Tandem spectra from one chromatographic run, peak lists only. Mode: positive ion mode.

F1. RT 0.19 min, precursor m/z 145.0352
<peaks>
56.965(4%),
84.960(100%),
85.963(3%),
97.008(5%),
99.044(5%),
102.970(27%),
120.981(14%),
121.966(6%),
122.019(67%)
</peaks>

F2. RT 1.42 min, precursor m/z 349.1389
<peaks>
70.065(43%),
81.034(31%),
84.081(78%),
86.096(69%),
167.081(35%),
169.098(52%),
169.133(30%),
269.101(78%),
331.130(37%),
349.143(100%)
</peaks>

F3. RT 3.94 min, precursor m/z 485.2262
<peaks>
86.096(2%),
124.076(4%),
166.086(15%),
180.102(13%),
303.169(2%),
324.123(5%),
342.133(16%),
360.111(5%),
360.144(100%),
361.148(11%)
</peaks>

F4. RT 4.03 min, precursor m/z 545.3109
<peaks>
124.076(5%),
180.102(7%),
271.144(44%),
297.159(26%),
298.166(14%),
406.212(18%),
420.228(20%),
421.236(100%),
422.240(13%),
545.310(40%)
</peaks>

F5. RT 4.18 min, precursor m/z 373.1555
<peaks>
124.076(4%),
146.058(15%),
184.073(3%),
202.084(100%),
203.087(4%),
281.162(6%),
325.152(40%),
326.154(4%),
355.263(5%),
373.156(10%)
</peaks>

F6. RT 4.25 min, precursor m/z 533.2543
<peaks>
124.078(4%),
166.086(4%),
180.102(11%),
235.125(2%),
303.169(3%),
350.166(2%),
408.107(7%),
409.178(100%),
410.182(11%),
533.251(26%)
</peaks>

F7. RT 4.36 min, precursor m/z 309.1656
<peaks>
67.054(3%),
69.070(3%),
81.070(3%),
83.086(3%),
95.085(3%),
135.117(3%),
249.102(3%),
273.185(4%),
291.116(5%),
309.167(100%)
</peaks>

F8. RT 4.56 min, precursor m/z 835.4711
<peaks>
180.102(19%),
194.117(25%),
271.144(25%),
297.159(100%),
298.163(21%),
303.169(35%),
419.219(31%),
420.227(54%),
421.235(46%),
545.311(28%)
</peaks>

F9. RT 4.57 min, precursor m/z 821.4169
<peaks>
166.086(7%),
167.090(2%),
243.149(34%),
244.152(20%),
245.155(3%),
285.159(3%),
303.169(100%),
304.173(71%),
305.175(13%)
</peaks>

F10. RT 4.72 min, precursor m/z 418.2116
<peaks>
130.065(41%),
166.086(51%),
180.102(15%),
230.121(12%),
231.124(14%),
289.154(10%),
294.136(71%),
295.143(100%),
301.154(10%),
418.215(13%)
</peaks>

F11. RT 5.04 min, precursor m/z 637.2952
<peaks>
210.050(6%),
211.058(10%),
212.066(13%),
224.066(87%),
301.153(13%),
313.152(25%),
335.134(100%),
336.137(8%),
347.134(25%),
637.296(8%)
</peaks>

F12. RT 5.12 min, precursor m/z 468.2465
<peaks>
136.076(8%),
164.071(45%),
180.102(20%),
285.159(12%),
343.165(84%),
344.173(100%),
345.176(7%),
397.310(24%),
415.323(8%),
468.249(39%)
</peaks>

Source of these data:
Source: Homo sapiens
MS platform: Q Exactive
Treatment: stored dry (no buffer)
Material: stool
Method: C18 RP UHPLC positive, Q Exactive
Data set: Neurogerm Core buffer-stored samples.
Keywords: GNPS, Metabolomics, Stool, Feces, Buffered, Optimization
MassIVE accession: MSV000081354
